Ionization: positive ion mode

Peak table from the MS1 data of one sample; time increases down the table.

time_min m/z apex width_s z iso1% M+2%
16.14 668.584 1.6e1 4 - - -
16.14 102.131 1.6e1 5 - - -
16.14 655.616 1.5e1 3 - - -
16.14 101.508 1.3e1 8 - - -
16.15 664.663 4.7e1 6 - - -
16.15 534.493 4.1e1 8 - - -
16.15 482.461 2.7e1 4 - - -
16.15 501.396 1.5e1 5 - - -
16.15 468.394 1.0e1 4 - - -
16.16 243.886 4.6e1 3 - - -
16.16 628.575 3.2e1 5 - - -
16.16 102.128 2.0e1 5 - - -
16.16 715.200 1.8e1 6 - - -
16.16 526.419 1.2e1 5 - - -
16.17 678.697 3.6e1 5 - - -
16.17 537.520 3.6e1 6 - - -
16.17 613.537 2.3e1 5 - - -
16.17 663.465 2.0e1 14 - - -
16.17 453.786 1.6e1 5 - - -
16.18 616.580 5.3e1 9 - - -
16.18 623.626 3.8e1 10 - - -
16.18 597.608 2.9e1 4 - - -
16.18 494.469 2.8e1 8 - - -
16.18 684.646 2.7e1 5 - - -
16.18 584.601 2.1e1 7 - - -
16.18 495.460 1.7e1 6 - - -
16.19 638.658 4.9e1 6 - - -
16.19 686.654 3.4e1 4 - - -
16.19 670.610 2.6e1 3 - - -
16.19 223.990 2.3e1 5 - - -
16.19 245.882 1.6e1 5 - - -
16.19 660.641 5.1e1 7 - - -
16.19 540.545 5.0e1 8 - - -
16.19 688.654 3.9e1 6 - - -
16.19 649.635 3.2e1 3 - - -
16.19 539.541 2.8e1 5 - - -
16.19 145.958 2.3e1 4 - - -
16.19 100.011 1.8e1 7 - - -
16.19 105.957 1.3e1 9 - - -
16.20 927.253 1.9e1 10 - - -
16.20 273.163 1.3e1 4 - - -
16.21 611.628 3.4e1 4 - - -
16.21 609.613 3.2e1 3 - - -
16.22 662.657 5.0e1 4 - - -
16.22 607.591 4.2e1 7 - - -
16.22 589.542 3.6e1 7 - - -
16.22 668.624 2.6e1 4 - - -
16.22 698.637 2.3e1 6 - - -
16.22 484.475 2.2e1 5 - - -
16.22 481.458 1.3e1 6 - - -
16.22 434.330 1.3e1 4 - - -
16.23 676.672 5.5e1 6 - - -
16.23 650.645 4.7e1 4 - - -
16.23 549.512 3.0e1 6 - - -
16.23 217.106 2.7e1 6 - - -
16.23 506.465 2.1e1 4 - - -
16.24 184.985 5.0e1 7 - - -
16.24 595.594 4.1e1 6 - - -
16.24 563.537 3.0e1 7 - - -
16.24 498.501 2.8e1 10 - - -
16.24 310.318 1.2e1 6 - - -
16.24 124.087 1.1e1 5 - - -
16.24 605.577 4.4e1 10 - - -
16.24 672.636 3.7e1 3 - - -
16.24 631.588 3.0e1 7 - - -
16.24 689.666 2.9e1 5 - - -
16.24 675.668 2.5e1 4 - - -
16.24 558.499 1.9e1 5 - - -
16.25 565.550 4.6e1 11 - - -
16.25 628.576 4.5e1 5 - - -
16.25 617.575 3.1e1 7 - - -
16.25 700.665 2.7e1 5 - - -
16.25 186.980 2.7e1 8 - - -
16.25 666.706 2.5e1 4 - - -
16.25 445.327 2.3e1 3 - - -
16.25 533.493 2.0e1 4 - - -
16.25 415.298 1.9e1 4 - - -
16.25 742.704 1.5e1 6 - - -
16.26 664.676 4.8e1 6 - - -
16.26 567.568 4.4e1 7 - - -
16.26 601.534 4.0e1 5 - - -
16.26 656.615 3.5e1 5 - - -
16.26 407.341 1.9e1 4 - - -
16.26 928.254 1.2e1 6 - - -
16.27 588.549 5.0e1 5 - - -
16.27 642.596 3.5e1 7 - - -
16.28 182.959 3.3e1 6 - - -
16.28 520.484 3.1e1 7 - - -
16.28 584.509 2.2e1 3 - - -
16.28 705.520 1.3e1 5 - - -
16.29 553.547 3.7e1 6 - - -
16.29 357.262 3.2e1 5 - - -
16.29 555.561 3.0e1 4 - - -
16.29 537.526 2.9e1 4 - - -
16.29 413.265 2.2e1 4 - - -
16.30 581.575 5.2e1 5 - - -
16.30 146.982 4.4e1 7 - - -
16.30 672.646 4.4e1 3 - - -
16.30 560.511 4.2e1 13 - - -
16.30 649.643 2.7e1 6 - - -
16.30 102.096 1.5e1 6 - - -
16.30 500.519 1.4e1 4 - - -
16.30 434.343 1.3e1 3 - - -
16.30 796.534 1.0e1 3 - - -
16.30 571.609 9.5e0 5 - - -
16.30 632.606 5.3e1 3 - - -
16.30 662.657 4.9e1 4 1 59 -
16.30 621.598 4.3e1 3 - - -
16.30 534.500 4.2e1 7 - - -
16.30 561.511 3.3e1 7 - - -
16.30 589.538 3.2e1 4 - - -
16.30 103.958 2.9e1 28 - - -
16.30 140.993 2.9e1 5 - - -
16.30 535.498 2.4e1 5 - - -
16.30 599.511 2.2e1 5 - - -
16.30 528.542 2.0e1 7 - - -
16.30 355.283 1.7e1 11 - - -
16.30 927.230 1.7e1 14 - - -
16.31 579.570 4.9e1 6 - - -
16.31 637.645 4.0e1 5 - - -
16.31 603.553 3.1e1 5 - - -
16.31 587.523 2.6e1 3 - - -
16.31 186.978 1.6e1 5 - - -
16.31 543.561 1.2e1 7 - - -
16.31 726.704 1.1e1 4 - - -
16.32 540.542 5.2e1 5 - - -
16.32 630.601 5.1e1 6 - - -
16.32 658.620 3.7e1 7 - - -
16.32 522.502 3.6e1 9 - - -
16.32 686.661 3.2e1 5 - - -
16.32 182.964 2.9e1 7 - - -
16.32 498.503 2.5e1 3 - - -
16.32 661.644 2.4e1 4 - - -
16.32 569.581 2.4e1 3 - - -
16.32 506.479 2.0e1 2 - - -
16.32 438.375 1.6e1 4 - - -
16.32 481.439 1.3e1 5 - - -
16.33 570.594 3.4e1 6 - - -
16.33 508.483 3.1e1 11 - - -
16.33 728.690 2.7e1 2 - - -
16.33 747.553 1.2e1 4 - - -
16.34 577.552 4.4e1 4 - - -
16.34 510.493 4.3e1 3 - - -
16.34 587.502 3.5e1 4 - - -
16.35 597.610 2.7e1 6 - - -
16.35 111.522 2.4e1 6 - - -
16.35 653.676 2.4e1 7 - - -
16.35 684.646 2.3e1 9 - - -
16.35 651.669 2.1e1 5 - - -
16.35 509.472 1.8e1 5 - - -
16.35 129.985 1.3e1 7 - - -
16.35 588.540 4.7e1 7 - - -
16.35 690.693 3.4e1 9 - - -
16.35 532.487 2.7e1 9 - - -
16.35 703.686 1.9e1 3 - - -
16.35 443.342 1.9e1 4 - - -
16.36 614.548 4.6e1 5 - - -
16.36 540.551 4.5e1 3 - - -
16.36 679.684 2.8e1 5 - - -
16.36 691.714 2.0e1 6 - - -
16.36 504.450 2.0e1 7 - - -
16.36 699.635 1.6e1 4 - - -
16.36 500.529 1.5e1 4 - - -
16.36 142.095 1.3e1 4 - - -
16.37 573.504 2.2e1 4 - - -
16.37 881.628 1.9e1 5 - - -
16.37 533.471 1.9e1 7 - - -
16.37 665.464 1.7e1 3 - - -
16.38 616.571 5.4e1 7 - - -
16.38 632.607 5.2e1 4 - - -
16.38 674.649 4.2e1 8 - - -
16.38 570.576 3.4e1 5 - - -
16.38 112.519 1.8e1 10 - - -
16.38 712.659 1.7e1 3 - - -
16.38 738.691 1.3e1 5 - - -
16.39 579.557 5.4e1 9 - - -
16.39 536.520 4.8e1 6 - - -
16.39 644.612 4.7e1 25 - - -
16.39 602.551 4.6e1 3 - - -
16.39 664.665 4.5e1 9 - - -
16.39 672.632 4.3e1 7 - - -
16.39 143.963 3.8e1 5 - - -
16.39 534.501 3.5e1 8 - - -
16.39 654.615 3.3e1 3 - - -
16.39 102.127 3.0e1 6 - - -
16.39 601.552 3.0e1 6 - - -
16.39 668.613 2.3e1 3 - - -
16.39 661.653 2.3e1 5 - - -
16.39 611.641 2.3e1 6 - - -
16.39 698.653 2.2e1 9 - - -
16.39 486.506 1.7e1 5 - - -
16.39 695.711 1.3e1 3 - - -
16.40 650.653 5.3e1 5 - - -
16.40 243.888 3.0e1 6 - - -
16.40 665.677 3.0e1 2 - - -
16.40 136.022 2.9e1 17 - - -
16.40 525.511 2.6e1 6 - - -
16.40 702.548 1.3e1 4 - - -
16.41 624.645 4.9e1 7 - - -
16.41 146.981 4.8e1 23 - - -
